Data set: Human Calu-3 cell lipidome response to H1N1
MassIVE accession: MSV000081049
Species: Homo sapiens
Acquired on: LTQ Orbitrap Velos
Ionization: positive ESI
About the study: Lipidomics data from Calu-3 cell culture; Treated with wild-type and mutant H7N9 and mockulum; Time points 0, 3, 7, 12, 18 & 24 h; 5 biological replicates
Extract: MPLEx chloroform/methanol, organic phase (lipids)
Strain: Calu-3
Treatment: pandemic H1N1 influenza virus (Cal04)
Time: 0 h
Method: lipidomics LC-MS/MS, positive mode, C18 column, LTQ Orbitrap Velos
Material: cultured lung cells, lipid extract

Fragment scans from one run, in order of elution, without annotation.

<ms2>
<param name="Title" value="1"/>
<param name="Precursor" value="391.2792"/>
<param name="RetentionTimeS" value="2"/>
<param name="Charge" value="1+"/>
<peaks>
<peak mz="373.215" intensity="2"/>
<peak mz="363.882" intensity="3"/>
<peak mz="350.998" intensity="2"/>
<peak mz="279.098" intensity="100"/>
<peak mz="261.018" intensity="23"/>
<peak mz="166.989" intensity="19"/>
<peak mz="148.983" intensity="78"/>
<peak mz="113.057" intensity="24"/>
<peak mz="71.104" intensity="7"/>
</peaks>
</ms2>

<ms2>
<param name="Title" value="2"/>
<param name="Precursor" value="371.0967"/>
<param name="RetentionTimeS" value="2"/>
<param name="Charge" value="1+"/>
<peaks>
<peak mz="355.065" intensity="57"/>
<peak mz="348.899" intensity="7"/>
<peak mz="344.849" intensity="2"/>
<peak mz="316.854" intensity="6"/>
<peak mz="307.854" intensity="3"/>
<peak mz="305.857" intensity="3"/>
<peak mz="301.055" intensity="6"/>
<peak mz="299.058" intensity="7"/>
<peak mz="289.949" intensity="7"/>
<peak mz="288.919" intensity="3"/>
<peak mz="288.805" intensity="3"/>
<peak mz="286.807" intensity="2"/>
<peak mz="285.006" intensity="100"/>
<peak mz="283.094" intensity="14"/>
<peak mz="283.045" intensity="3"/>
<peak mz="281.047" intensity="7"/>
<peak mz="279.953" intensity="38"/>
<peak mz="278.810" intensity="4"/>
<peak mz="276.812" intensity="4"/>
<peak mz="269.962" intensity="2"/>
<peak mz="268.975" intensity="3"/>
<peak mz="266.996" intensity="20"/>
<peak mz="167.053" intensity="3"/>
<peak mz="151.040" intensity="3"/>
<peak mz="149.043" intensity="15"/>
<peak mz="147.063" intensity="3"/>
<peak mz="129.053" intensity="13"/>
<peak mz="111.043" intensity="11"/>
<peak mz="101.059" intensity="5"/>
</peaks>
</ms2>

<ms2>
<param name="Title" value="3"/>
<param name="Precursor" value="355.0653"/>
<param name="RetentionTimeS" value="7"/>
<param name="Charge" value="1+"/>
<peaks>
<peak mz="355.065" intensity="75"/>
<peak mz="341.886" intensity="3"/>
<peak mz="339.034" intensity="2"/>
<peak mz="331.890" intensity="14"/>
<peak mz="329.872" intensity="3"/>
<peak mz="286.807" intensity="8"/>
<peak mz="285.006" intensity="100"/>
<peak mz="283.948" intensity="5"/>
<peak mz="281.950" intensity="9"/>
<peak mz="276.812" intensity="13"/>
<peak mz="268.974" intensity="4"/>
<peak mz="266.995" intensity="21"/>
<peak mz="177.042" intensity="2"/>
<peak mz="103.074" intensity="3"/>
</peaks>
</ms2>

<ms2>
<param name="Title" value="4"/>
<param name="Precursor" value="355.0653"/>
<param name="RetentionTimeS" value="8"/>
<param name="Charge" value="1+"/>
<peaks>
<peak mz="346.684" intensity="10"/>
<peak mz="339.080" intensity="14"/>
<peak mz="338.146" intensity="22"/>
<peak mz="337.085" intensity="100"/>
<peak mz="336.068" intensity="7"/>
<peak mz="327.930" intensity="25"/>
<peak mz="326.098" intensity="6"/>
<peak mz="319.118" intensity="12"/>
<peak mz="313.954" intensity="68"/>
<peak mz="312.010" intensity="10"/>
<peak mz="310.885" intensity="42"/>
<peak mz="309.923" intensity="37"/>
<peak mz="308.876" intensity="26"/>
<peak mz="299.083" intensity="11"/>
<peak mz="296.082" intensity="11"/>
<peak mz="295.216" intensity="12"/>
<peak mz="285.069" intensity="10"/>
<peak mz="284.132" intensity="10"/>
<peak mz="283.019" intensity="6"/>
<peak mz="282.110" intensity="8"/>
<peak mz="275.296" intensity="9"/>
<peak mz="271.876" intensity="7"/>
<peak mz="270.918" intensity="6"/>
<peak mz="268.900" intensity="6"/>
<peak mz="266.892" intensity="96"/>
<peak mz="265.124" intensity="9"/>
<peak mz="257.219" intensity="13"/>
<peak mz="255.235" intensity="14"/>
<peak mz="253.199" intensity="6"/>
<peak mz="239.136" intensity="15"/>
<peak mz="236.163" intensity="12"/>
<peak mz="210.827" intensity="10"/>
<peak mz="209.868" intensity="8"/>
<peak mz="176.074" intensity="7"/>
<peak mz="175.075" intensity="18"/>
<peak mz="102.905" intensity="27"/>
</peaks>
</ms2>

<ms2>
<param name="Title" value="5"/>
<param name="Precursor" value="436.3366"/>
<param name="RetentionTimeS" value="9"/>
<peaks>
<peak mz="419.778" intensity="8"/>
<peak mz="409.782" intensity="44"/>
<peak mz="408.788" intensity="4"/>
<peak mz="371.744" intensity="4"/>
<peak mz="368.882" intensity="3"/>
<peak mz="348.025" intensity="4"/>
<peak mz="324.908" intensity="5"/>
<peak mz="322.911" intensity="5"/>
<peak mz="320.849" intensity="5"/>
<peak mz="318.853" intensity="6"/>
<peak mz="278.166" intensity="2"/>
<peak mz="240.810" intensity="3"/>
<peak mz="212.944" intensity="13"/>
<peak mz="211.951" intensity="4"/>
<peak mz="210.947" intensity="31"/>
<peak mz="208.951" intensity="8"/>
<peak mz="208.163" intensity="2"/>
<peak mz="184.148" intensity="2"/>
<peak mz="149.022" intensity="5"/>
<peak mz="114.059" intensity="3"/>
<peak mz="100.987" intensity="3"/>
<peak mz="98.983" intensity="100"/>
</peaks>
</ms2>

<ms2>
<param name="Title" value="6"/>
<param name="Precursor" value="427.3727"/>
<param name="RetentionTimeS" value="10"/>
<peaks>
<peak mz="382.878" intensity="5"/>
<peak mz="372.881" intensity="24"/>
<peak mz="371.884" intensity="6"/>
<peak mz="354.907" intensity="3"/>
<peak mz="348.066" intensity="5"/>
<peak mz="294.092" intensity="2"/>
<peak mz="269.208" intensity="14"/>
<peak mz="164.918" intensity="4"/>
<peak mz="147.063" intensity="10"/>
<peak mz="136.060" intensity="26"/>
<peak mz="129.053" intensity="80"/>
<peak mz="111.043" intensity="100"/>
<peak mz="102.090" intensity="5"/>
<peak mz="101.059" intensity="43"/>
<peak mz="100.050" intensity="2"/>
</peaks>
</ms2>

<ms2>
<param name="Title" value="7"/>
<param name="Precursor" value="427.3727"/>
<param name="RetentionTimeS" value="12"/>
<peaks>
<peak mz="410.201" intensity="3"/>
<peak mz="409.135" intensity="5"/>
<peak mz="382.937" intensity="3"/>
<peak mz="381.859" intensity="3"/>
<peak mz="287.168" intensity="30"/>
<peak mz="269.140" intensity="100"/>
<peak mz="141.128" intensity="3"/>
<peak mz="128.971" intensity="14"/>
<peak mz="111.043" intensity="3"/>
</peaks>
</ms2>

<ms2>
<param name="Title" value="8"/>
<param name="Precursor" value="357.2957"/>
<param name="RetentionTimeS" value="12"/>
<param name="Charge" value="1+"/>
<peaks>
<peak mz="348.881" intensity="11"/>
<peak mz="347.887" intensity="3"/>
<peak mz="343.883" intensity="10"/>
<peak mz="341.866" intensity="2"/>
<peak mz="334.888" intensity="4"/>
<peak mz="333.888" intensity="48"/>
<peak mz="331.872" intensity="11"/>
<peak mz="330.915" intensity="6"/>
<peak mz="326.849" intensity="29"/>
<peak mz="317.856" intensity="5"/>
<peak mz="316.854" intensity="100"/>
<peak mz="315.877" intensity="2"/>
<peak mz="301.826" intensity="4"/>
<peak mz="298.843" intensity="3"/>
<peak mz="298.798" intensity="3"/>
<peak mz="288.806" intensity="25"/>
<peak mz="287.003" intensity="17"/>
<peak mz="286.806" intensity="3"/>
<peak mz="286.006" intensity="2"/>
<peak mz="285.007" intensity="5"/>
<peak mz="278.810" intensity="45"/>
<peak mz="276.811" intensity="7"/>
<peak mz="268.992" intensity="3"/>
<peak mz="267.964" intensity="36"/>
<peak mz="260.799" intensity="7"/>
<peak mz="257.951" intensity="3"/>
<peak mz="237.918" intensity="6"/>
<peak mz="227.922" intensity="17"/>
<peak mz="209.910" intensity="2"/>
<peak mz="144.925" intensity="6"/>
<peak mz="128.952" intensity="3"/>
<peak mz="115.038" intensity="20"/>
</peaks>
</ms2>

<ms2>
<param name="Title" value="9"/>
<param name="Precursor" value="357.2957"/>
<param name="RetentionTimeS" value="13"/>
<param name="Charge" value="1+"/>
<peaks>
<peak mz="340.993" intensity="2"/>
<peak mz="340.255" intensity="4"/>
<peak mz="339.092" intensity="10"/>
<peak mz="329.708" intensity="3"/>
<peak mz="316.019" intensity="4"/>
<peak mz="312.333" intensity="3"/>
<peak mz="299.107" intensity="3"/>
<peak mz="297.092" intensity="2"/>
<peak mz="274.766" intensity="2"/>
<peak mz="268.968" intensity="4"/>
<peak mz="245.104" intensity="100"/>
<peak mz="227.045" intensity="13"/>
<peak mz="133.024" intensity="14"/>
<peak mz="114.974" intensity="33"/>
<peak mz="113.130" intensity="11"/>
<peak mz="87.100" intensity="2"/>
</peaks>
</ms2>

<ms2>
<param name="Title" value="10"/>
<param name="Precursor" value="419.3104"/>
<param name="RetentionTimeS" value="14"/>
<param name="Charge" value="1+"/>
<peaks>
<peak mz="409.782" intensity="19"/>
<peak mz="396.788" intensity="2"/>
<peak mz="389.733" intensity="5"/>
<peak mz="379.736" intensity="49"/>
<peak mz="377.735" intensity="3"/>
<peak mz="375.739" intensity="13"/>
<peak mz="373.737" intensity="3"/>
<peak mz="369.740" intensity="100"/>
<peak mz="368.742" intensity="4"/>
<peak mz="367.741" intensity="6"/>
<peak mz="365.744" intensity="24"/>
<peak mz="363.899" intensity="3"/>
<peak mz="351.728" intensity="7"/>
<peak mz="330.847" intensity="11"/>
<peak mz="328.847" intensity="10"/>
<peak mz="320.850" intensity="47"/>
<peak mz="319.856" intensity="4"/>
<peak mz="318.852" intensity="53"/>
<peak mz="305.858" intensity="3"/>
<peak mz="290.803" intensity="7"/>
<peak mz="288.805" intensity="11"/>
<peak mz="286.807" intensity="5"/>
<peak mz="280.808" intensity="16"/>
<peak mz="278.811" intensity="16"/>
<peak mz="276.811" intensity="8"/>
<peak mz="262.796" intensity="3"/>
<peak mz="260.793" intensity="3"/>
<peak mz="229.920" intensity="11"/>
<peak mz="150.985" intensity="3"/>
<peak mz="149.021" intensity="22"/>
<peak mz="148.987" intensity="2"/>
<peak mz="140.989" intensity="12"/>
<peak mz="138.991" intensity="11"/>
<peak mz="122.979" intensity="5"/>
<peak mz="120.981" intensity="4"/>
</peaks>
</ms2>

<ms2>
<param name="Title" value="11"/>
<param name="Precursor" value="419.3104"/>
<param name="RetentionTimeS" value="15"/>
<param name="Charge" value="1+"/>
<peaks>
<peak mz="409.725" intensity="3"/>
<peak mz="402.472" intensity="2"/>
<peak mz="401.836" intensity="9"/>
<peak mz="400.901" intensity="19"/>
<peak mz="391.711" intensity="24"/>
<peak mz="378.700" intensity="12"/>
<peak mz="377.898" intensity="7"/>
<peak mz="376.986" intensity="8"/>
<peak mz="374.650" intensity="9"/>
<peak mz="363.006" intensity="3"/>
<peak mz="359.930" intensity="4"/>
<peak mz="356.895" intensity="3"/>
<peak mz="355.197" intensity="2"/>
<peak mz="333.780" intensity="2"/>
<peak mz="332.767" intensity="3"/>
<peak mz="295.295" intensity="2"/>
<peak mz="293.095" intensity="55"/>
<peak mz="289.305" intensity="2"/>
<peak mz="275.072" intensity="100"/>
<peak mz="261.236" intensity="2"/>
<peak mz="256.834" intensity="2"/>
<peak mz="166.922" intensity="3"/>
<peak mz="148.965" intensity="14"/>
<peak mz="127.125" intensity="54"/>
</peaks>
</ms2>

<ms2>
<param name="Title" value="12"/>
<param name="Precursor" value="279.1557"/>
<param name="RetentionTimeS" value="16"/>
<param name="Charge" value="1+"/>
<peaks>
<peak mz="279.158" intensity="24"/>
<peak mz="270.782" intensity="10"/>
<peak mz="261.218" intensity="30"/>
<peak mz="256.939" intensity="11"/>
<peak mz="255.953" intensity="66"/>
<peak mz="255.912" intensity="21"/>
<peak mz="251.921" intensity="28"/>
<peak mz="243.207" intensity="14"/>
<peak mz="238.924" intensity="15"/>
<peak mz="223.171" intensity="14"/>
<peak mz="221.151" intensity="12"/>
<peak mz="220.918" intensity="13"/>
<peak mz="219.051" intensity="13"/>
<peak mz="201.043" intensity="21"/>
<peak mz="198.028" intensity="11"/>
<peak mz="194.205" intensity="11"/>
<peak mz="179.033" intensity="28"/>
<peak mz="149.851" intensity="12"/>
<peak mz="149.021" intensity="100"/>
<peak mz="123.115" intensity="16"/>
<peak mz="121.099" intensity="17"/>
<peak mz="109.100" intensity="22"/>
<peak mz="107.084" intensity="14"/>
<peak mz="102.967" intensity="11"/>
<peak mz="101.896" intensity="11"/>
<peak mz="98.974" intensity="39"/>
<peak mz="95.084" intensity="19"/>
</peaks>
</ms2>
